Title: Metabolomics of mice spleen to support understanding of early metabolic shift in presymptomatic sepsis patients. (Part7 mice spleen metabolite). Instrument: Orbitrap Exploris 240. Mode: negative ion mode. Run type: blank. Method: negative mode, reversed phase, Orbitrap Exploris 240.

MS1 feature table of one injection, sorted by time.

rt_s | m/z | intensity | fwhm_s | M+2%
704 | 285.853 | 4.1e4 | 15 | -
704 | 124.891 | 4.0e4 | 51 | -
704 | 384.874 | 3.8e4 | 15 | -
704 | 330.827 | 2.3e4 | 5 | -
705 | 672.027 | 4.8e4 | 4 | -
705 | 209.919 | 4.4e4 | 11 | -
705 | 348.839 | 4.2e4 | 16 | -
705 | 170.833 | 3.9e4 | 18 | -
705 | 495.791 | 2.6e4 | 5 | -
706 | 670.029 | 6.7e4 | 4 | -
706 | 610.810 | 5.0e4 | 185 | -
706 | 582.881 | 3.8e4 | 33 | -
706 | 616.768 | 3.8e4 | 5 | -
706 | 292.883 | 2.7e4 | 7 | -
706 | 154.974 | 4.2e4 | 21 | -
706 | 539.825 | 3.7e4 | 16 | -
706 | 321.889 | 3.7e4 | 5 | -
706 | 522.776 | 3.6e4 | 5 | -
706 | 189.940 | 3.5e4 | 19 | -
706 | 290.890 | 3.2e4 | 8 | -
706 | 181.908 | 2.9e4 | 5 | -
707 | 256.921 | 3.4e4 | 12 | -
707 | 579.810 | 3.4e4 | 4 | -
707 | 178.949 | 2.5e4 | 9 | -
708 | 557.871 | 4.8e4 | 50 | -
708 | 178.904 | 4.1e4 | 18 | -
708 | 526.811 | 2.5e4 | 5 | -
708 | 538.801 | 2.9e4 | 9 | -
708 | 138.899 | 2.7e4 | 5 | -
708 | 102.957 | 2.7e4 | 16 | -
708 | 186.114 | 2.6e4 | 6 | -
708 | 178.961 | 2.6e4 | 5 | -
709 | 127.942 | 4.2e4 | 17 | -
709 | 141.936 | 3.8e4 | 32 | -
709 | 588.820 | 3.4e4 | 8 | -
709 | 177.952 | 2.6e4 | 5 | -
710 | 319.890 | 3.4e4 | 7 | -
710 | 561.865 | 2.9e4 | 5 | -
710 | 156.895 | 2.4e4 | 10 | -
710 | 725.702 | 2.3e4 | 6 | -
710 | 617.768 | 3.9e4 | 22 | -
710 | 464.164 | 3.4e4 | 9 | -
710 | 404.955 | 3.3e4 | 6 | -
710 | 363.882 | 3.2e4 | 15 | -
710 | 330.899 | 2.4e4 | 5 | -
711 | 191.932 | 4.9e4 | 28 | -
711 | 393.894 | 4.5e4 | 78 | -
711 | 541.824 | 4.4e4 | 39 | -
711 | 527.807 | 3.1e4 | 3 | -
711 | 860.678 | 2.8e4 | 5 | -
711 | 608.736 | 2.6e4 | 10 | -
712 | 132.923 | 3.5e4 | 5 | -
712 | 347.841 | 2.6e4 | 7 | -
712 | 263.866 | 4.8e4 | 50 | -
712 | 507.876 | 3.6e4 | 6 | -
712 | 187.947 | 2.8e4 | 6 | -
713 | 100.905 | 3.8e4 | 7 | -
713 | 756.740 | 3.7e4 | 10 | -
713 | 208.977 | 3.6e4 | 16 | -
713 | 350.858 | 3.4e4 | 20 | -
713 | 535.807 | 3.2e4 | 6 | -
713 | 248.922 | 3.0e4 | 11 | -
713 | 816.710 | 2.8e4 | 5 | -
713 | 418.846 | 2.8e4 | 7 | -
713 | 318.872 | 2.6e4 | 5 | -
714 | 102.934 | 7.2e4 | 11 | -
714 | 270.971 | 4.4e4 | 37 | -
714 | 256.868 | 4.3e4 | 11 | -
714 | 160.893 | 3.9e4 | 107 | -
714 | 262.858 | 3.6e4 | 12 | -
714 | 482.811 | 2.7e4 | 16 | -
714 | 136.906 | 2.6e4 | 16 | -
714 | 390.873 | 4.9e4 | 16 | -
714 | 308.864 | 4.5e4 | 62 | -
714 | 365.884 | 3.6e4 | 4 | -
714 | 550.800 | 3.1e4 | 7 | -
714 | 612.748 | 2.8e4 | 7 | -
714 | 100.953 | 2.7e4 | 14 | -
714 | 475.780 | 2.2e4 | 6 | -
715 | 104.929 | 4.1e4 | 53 | -
715 | 306.859 | 3.5e4 | 10 | -
715 | 124.891 | 3.4e4 | 12 | -
715 | 203.074 | 2.9e4 | 3 | -
716 | 466.796 | 3.0e4 | 26 | -
716 | 538.801 | 2.8e4 | 6 | -
716 | 218.868 | 2.4e4 | 9 | -
716 | 171.947 | 2.4e4 | 6 | -
716 | 83.931 | 4.3e4 | 23 | -
716 | 426.103 | 3.5e4 | 6 | -
716 | 165.894 | 3.5e4 | 7 | -
716 | 228.897 | 3.4e4 | 42 | -
716 | 187.098 | 3.3e4 | 11 | -
716 | 355.849 | 3.1e4 | 14 | -
716 | 312.837 | 3.1e4 | 7 | -
716 | 597.790 | 3.0e4 | 14 | -
716 | 191.937 | 2.8e4 | 8 | -
716 | 261.881 | 2.5e4 | 6 | -
717 | 724.702 | 7.9e4 | 19 | -
717 | 616.768 | 3.6e4 | 5 | -
717 | 306.908 | 3.4e4 | 11 | -
